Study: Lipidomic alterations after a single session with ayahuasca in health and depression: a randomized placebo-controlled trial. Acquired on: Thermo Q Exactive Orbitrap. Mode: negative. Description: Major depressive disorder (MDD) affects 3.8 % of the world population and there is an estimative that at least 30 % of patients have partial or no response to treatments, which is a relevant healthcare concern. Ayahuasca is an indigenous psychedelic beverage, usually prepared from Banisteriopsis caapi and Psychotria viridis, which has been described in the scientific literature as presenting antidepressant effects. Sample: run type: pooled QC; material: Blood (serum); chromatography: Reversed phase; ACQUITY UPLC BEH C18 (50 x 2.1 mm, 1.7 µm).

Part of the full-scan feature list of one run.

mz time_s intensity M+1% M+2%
300.0808 260 9.3e4 - -
327.2538 260 8.0e4 - -
253.1444 260 7.7e4 - -
231.9433 260 7.6e4 - -
355.0106 260 1.0e5 - -
455.2137 260 8.6e4 - -
436.8582 261 8.0e4 - -
176.9809 263 9.5e4 - -
165.0192 263 8.3e4 - -
328.9588 263 3.5e5 - -
278.0006 263 3.5e5 - -
387.2024 263 8.8e4 - -
243.1601 263 8.3e4 - -
376.9438 263 7.7e4 - -
147.0133 264 8.2e4 - -
173.0454 264 7.8e4 - -
141.0625 265 1.3e5 - -
410.1622 265 8.7e4 - -
259.1552 265 8.4e4 - -
217.0898 266 1.3e5 - -
327.2539 266 8.5e4 - -
146.9183 269 8.4e4 - -
116.0798 269 8.2e4 - -
254.9066 270 8.3e4 - -
149.0606 270 7.7e4 - -
217.0138 271 2.8e5 - -
216.9168 271 1.3e5 - -
188.9718 271 8.7e4 - -
490.8728 271 8.6e4 - -
286.9508 272 9.9e4 - -
259.1187 272 9.3e4 - -
131.0614 272 8.0e4 - -
313.2385 272 7.6e4 - -
223.0278 273 7.7e4 - -
387.2024 273 7.7e4 - -
146.9600 274 1.7e5 - -
396.1460 274 8.8e4 - -
363.2518 274 7.7e4 - -
163.0400 274 8.7e4 - -
215.1652 274 8.0e4 - -
153.0920 274 7.9e4 - -
117.0557 275 8.4e4 - -
146.9707 276 1.5e5 - -
377.2366 276 8.7e4 - -
146.9601 277 1.7e5 - -
257.1031 277 9.3e4 - -
141.0613 277 1.6e5 - -
271.2280 277 1.2e5 - -
171.0662 277 9.2e4 - -
147.0134 277 8.4e4 - -
245.1032 277 7.7e4 - -
300.2626 278 9.8e4 - -
241.1445 278 8.8e4 - -
389.0763 278 7.8e4 - -
193.0870 278 7.6e4 - -
141.0112 279 3.0e5 - -
187.1339 279 9.4e4 - -
159.1026 280 1.3e5 - -
327.1806 280 9.9e4 - -
230.9345 280 8.9e4 - -
283.1552 280 8.0e4 - -
341.1959 280 7.7e4 - -
225.1134 280 7.8e4 - -
157.0355 280 7.8e4 - -
156.9514 281 9.3e4 - -
123.0564 281 7.5e4 - -
564.3440 282 1.1e5 - -
229.1078 282 8.6e4 - -
127.0764 282 8.4e4 - -
240.9453 282 7.6e4 - -
163.0400 282 9.6e4 - -
465.2731 282 8.5e4 - -
274.9626 282 7.7e4 - -
118.0411 283 9.8e4 - -
307.2641 284 1.7e5 - -
415.2336 284 8.7e4 - -
169.0169 284 7.9e4 - -
188.9716 286 1.1e5 - -
517.0032 286 8.5e4 - -
175.0975 287 9.8e4 - -
122.0328 287 9.0e4 - -
230.9344 287 8.1e4 - -
331.1759 288 7.7e4 - -
141.0243 289 1.3e5 - -
217.0171 289 1.2e5 - -
140.9734 289 1.2e5 - -
225.1130 289 7.6e4 - -
375.1658 290 8.3e4 - -
161.0455 290 8.1e4 - -
141.0112 290 2.8e5 - -
241.1807 290 9.8e4 - -
431.2282 290 9.6e4 - -
149.0607 290 8.8e4 - -
405.2672 290 8.1e4 - -
189.0073 292 8.6e4 - -
327.2539 292 8.0e4 - -
146.9610 293 1.4e5 - -
391.3155 293 8.5e4 - -
141.0112 293 3.1e5 - -
217.0181 294 1.2e5 - -
136.8630 294 8.6e4 - -
626.3457 295 9.3e4 - -
844.6050 295 9.0e4 - -
572.8048 295 8.3e4 - -
197.9630 296 2.2e5 - -
248.0799 296 1.4e5 - -
417.3222 296 1.2e5 - -
168.0301 296 1.1e5 - -
194.9280 296 9.8e4 - -
146.9604 296 1.7e5 - -
465.2728 296 1.1e5 - -
141.0920 296 1.1e5 - -
318.0367 296 1.0e5 - -
391.3052 296 8.4e4 - -
221.0666 297 1.3e5 - -
257.1029 297 1.1e5 - -
256.9580 297 9.2e4 - -
443.2426 297 8.3e4 - -
568.9474 297 7.6e4 - -
171.0200 298 8.5e4 - -
142.0121 298 8.4e4 - -
225.1133 298 8.2e4 - -
428.9148 298 7.9e4 - -
267.2329 299 1.5e5 - -
173.0454 299 1.0e5 - -
185.0278 299 8.7e4 - -
209.0043 299 1.0e5 - -
415.2335 299 9.3e4 - -
156.9514 300 1.1e5 - -
147.9701 300 8.1e4 - -
316.9248 301 9.5e4 - -
389.0763 301 8.6e4 - -
224.0232 302 1.4e5 - -
131.0713 302 1.0e5 - -
283.1915 302 7.9e4 - -
216.9190 303 1.4e5 - -
387.2025 303 9.9e4 - -
146.9183 303 8.3e4 - -
217.0170 304 1.3e5 - -
401.2180 304 1.0e5 - -
457.9983 305 1.1e5 - -
410.1619 305 9.0e4 - -
140.9734 306 1.2e5 - -
145.0869 306 7.8e4 - -
125.9000 307 8.8e4 - -
159.9755 307 7.6e4 - -
552.3304 307 1.2e5 - -
274.9622 307 9.0e4 - -
141.0263 307 8.0e4 - -
578.3460 308 1.8e5 - -
597.2173 308 8.6e4 - -
603.3492 309 1.1e5 - -
122.0328 310 1.1e5 - -
140.9862 310 1.0e5 - -
231.9433 310 9.6e4 - -
230.0280 310 9.0e4 - -
257.1030 310 8.9e4 - -
375.1847 310 4.8e5 26 18
547.3115 310 9.6e4 - -
165.0407 310 8.4e4 - -
167.0712 310 7.8e4 - -
259.1551 311 1.0e5 - -
229.1443 311 7.7e4 - -
602.3464 312 2.8e5 - -
146.9604 312 1.5e5 - -
271.1189 312 1.1e5 - -
318.0366 312 9.6e4 - -
347.8781 312 8.2e4 - -
365.2461 312 1.9e5 - -
141.0617 312 1.5e5 - -
465.3417 313 1.5e5 - -
216.9886 313 1.4e5 - -
371.1706 313 7.6e4 - -
217.0139 315 3.3e5 - -
624.2359 315 1.0e5 - -
818.5844 315 7.9e4 - -
221.9994 315 1.1e5 - -
249.1495 315 8.6e4 - -
225.1133 315 7.9e4 - -
117.0557 316 1.1e5 - -
315.1450 316 1.1e5 - -
357.1917 316 9.1e4 - -
382.0125 317 1.5e5 - -
396.1460 317 8.9e4 - -
334.9927 317 8.8e4 - -
157.0355 317 8.7e4 - -
243.1601 318 9.7e4 - -
283.1915 318 8.7e4 - -
211.9313 318 8.3e4 - -
141.0625 319 1.2e5 - -
471.2622 319 8.9e4 - -
290.9058 319 7.6e4 - -
146.9602 320 1.7e5 - -
146.9610 320 1.2e5 - -
431.2283 320 7.9e4 - -
240.9452 321 9.3e4 - -
356.9769 321 8.7e4 - -
171.0662 322 1.1e5 - -
141.0113 323 3.1e5 - -
818.5862 323 7.6e4 - -
336.9519 324 9.4e4 - -
508.8126 324 8.1e4 - -
341.2697 324 8.1e4 - -
255.9604 324 7.9e4 - -
412.9503 324 8.9e4 - -
165.0408 324 8.7e4 - -
389.1820 324 8.6e4 - -
201.0768 325 1.1e5 - -
452.0726 325 1.0e5 - -
274.9620 325 1.0e5 - -
301.1656 325 1.0e5 - -
285.2072 325 9.5e4 - -
217.1080 325 9.4e4 - -
157.9941 325 8.7e4 - -
618.2983 326 3.2e5 43 -
471.2811 326 2.2e5 - -
159.9755 326 1.5e5 - -
227.1291 326 1.2e5 - -
116.9209 326 1.1e5 - -
125.8999 326 1.0e5 - -
431.0302 326 9.6e4 - -
369.3008 326 9.3e4 - -
173.0454 326 8.6e4 - -
217.0855 326 8.2e4 - -
392.2656 326 1.8e5 - -
100.9336 326 1.8e5 - -
389.0869 326 1.6e5 - -
510.3286 326 1.1e5 - -
255.1239 326 1.1e5 - -
372.2756 326 1.1e5 - -
233.9785 326 9.9e4 - -
585.5094 326 8.9e4 - -
183.0047 326 8.5e4 - -
471.2624 326 8.3e4 - -
213.0154 326 7.6e4 - -
123.0564 326 7.5e4 - -
355.0105 327 3.0e5 - -
490.2500 327 2.6e5 - -
591.2792 327 2.6e5 36 -
216.9171 327 1.6e5 - -
282.9710 327 1.5e5 - -
188.9718 327 1.2e5 - -
317.1604 327 1.1e5 - -
329.1605 327 1.0e5 - -
299.1863 327 9.5e4 - -
323.2205 327 9.2e4 - -
492.2466 327 8.7e4 - -
223.0278 327 8.3e4 - -
213.1134 327 8.2e4 - -
298.2466 327 7.7e4 - -
137.0275 328 3.9e5 - -
280.9741 328 3.2e5 - -
513.3026 328 3.2e5 - -
252.9787 328 2.5e5 - -
465.3418 328 1.8e5 - -
531.2836 328 1.6e5 - -
140.9716 328 1.4e5 - -
139.0070 328 1.4e5 - -
257.1396 328 1.4e5 - -
217.0169 328 1.3e5 - -
381.3373 328 1.3e5 - -
168.0301 328 1.1e5 - -
415.2332 328 1.1e5 - -
357.1916 328 9.7e4 - -
145.0869 328 8.3e4 - -
169.0169 328 8.2e4 - -
165.0556 328 7.7e4 - -
118.9182 329 1.7e5 - -
298.1564 329 7.6e4 - -
280.2363 329 1.3e5 - -
345.1555 329 9.1e4 - -
375.1661 330 9.1e4 - -
141.0623 331 1.2e5 - -
229.1079 331 8.8e4 - -
347.8781 331 8.1e4 - -
378.9850 332 1.2e5 - -
219.9991 332 9.7e4 - -
375.2024 332 8.2e4 - -
141.0114 332 2.8e5 - -
465.2727 332 1.5e5 - -
142.9097 332 1.1e5 - -
171.0199 333 1.0e5 - -
424.8563 333 9.8e4 - -
153.0920 333 7.9e4 - -
147.9701 333 7.7e4 - -
451.8751 334 9.1e4 - -
435.8609 334 8.1e4 - -
476.9847 335 1.4e5 - -
412.9500 335 1.1e5 - -
118.0411 335 9.8e4 - -
300.2626 335 8.8e4 - -
217.0889 336 1.5e5 - -
216.9888 336 1.3e5 - -
127.0764 336 8.8e4 - -
112.0016 337 9.4e4 - -
396.1460 337 9.4e4 - -
217.0171 337 1.3e5 - -
146.9707 337 1.3e5 - -
233.9785 337 1.2e5 - -
508.8125 337 9.1e4 - -
229.1443 337 8.7e4 - -
513.3034 337 8.5e4 - -
216.9844 337 8.0e4 - -
146.9598 338 1.7e5 - -
216.9184 338 1.6e5 - -
140.9719 338 1.4e5 - -
230.0280 338 1.0e5 - -
146.9719 339 1.8e5 - -
403.1973 339 1.0e5 - -
412.8737 339 8.5e4 - -
189.0073 339 8.3e4 - -
372.8655 340 1.2e5 - -
241.1808 340 8.3e4 - -
391.3159 340 8.2e4 - -
153.0920 340 8.1e4 - -
257.2395 340 1.1e5 - -
259.1188 340 9.5e4 - -
175.0974 340 9.3e4 - -
229.1078 340 8.7e4 - -
569.2230 340 8.5e4 - -
183.0047 340 8.1e4 - -
171.0663 340 8.0e4 - -
336.8938 341 1.4e5 - -
217.0868 342 1.5e5 - -
371.1705 342 9.6e4 - -
147.0131 342 8.3e4 - -
415.3065 343 9.8e4 - -
209.0043 344 1.1e5 - -
293.9454 344 7.8e4 - -
125.9001 345 1.0e5 - -
421.2992 345 1.8e5 - -
385.9704 345 1.3e5 - -
457.2290 345 1.1e5 - -
176.9808 345 1.0e5 - -
229.1442 345 9.8e4 - -
125.0431 345 9.4e4 - -
360.1927 345 9.0e4 - -
447.2709 345 8.9e4 - -
689.5571 346 1.8e5 43 -
216.9162 346 1.3e5 - -
431.2282 346 9.9e4 - -
492.2464 346 9.6e4 - -
389.1817 346 7.9e4 - -
285.2071 346 7.9e4 - -
523.2564 347 1.6e5 - -
391.3055 347 1.2e5 - -
142.0120 347 1.1e5 - -
246.9941 347 1.0e5 - -
225.1494 347 9.8e4 - -
358.9515 347 9.8e4 - -
169.0169 347 9.2e4 - -
425.2758 347 8.1e4 - -
117.0557 348 8.8e4 - -
227.0924 348 8.6e4 - -
218.9632 348 8.1e4 - -
313.2383 348 7.8e4 - -
255.1237 348 7.6e4 - -
221.9993 349 1.0e5 - -
412.8737 350 9.7e4 - -
215.1651 350 9.0e4 - -
569.2222 350 7.9e4 - -
149.0606 350 7.6e4 - -
141.0111 350 2.7e5 - -
234.9286 350 9.8e4 - -
286.9507 350 9.4e4 - -
217.0180 351 1.2e5 - -
178.0954 351 1.0e5 - -
396.1458 351 9.3e4 - -
616.3258 351 8.8e4 - -
319.0335 351 8.6e4 - -
467.2861 352 2.5e5 - -
183.0330 352 8.6e4 - -
568.9477 352 8.5e4 - -
161.0455 353 8.5e4 - -
229.0445 353 7.8e4 - -
345.1555 353 7.7e4 - -
141.0114 353 2.8e5 - -
241.1445 353 1.2e5 - -
410.1621 353 8.9e4 - -
356.9769 353 8.1e4 - -
269.1397 354 7.8e4 - -
517.0032 355 9.1e4 - -
331.1762 355 8.2e4 - -
140.9733 356 1.2e5 - -
136.8630 356 8.8e4 - -
361.1867 356 7.7e4 - -
413.2208 356 7.6e4 - -
298.1563 357 7.7e4 - -
320.9964 357 7.6e4 - -
116.0798 357 7.5e4 - -
465.2796 358 1.1e5 - -
146.9183 358 9.2e4 - -
389.1817 358 9.0e4 - -
371.1704 359 7.9e4 - -
189.0073 359 7.7e4 - -
213.0155 359 7.6e4 - -
169.0170 360 8.8e4 - -
231.0872 360 7.9e4 - -
309.2799 361 1.9e5 - -
234.9286 361 8.8e4 - -
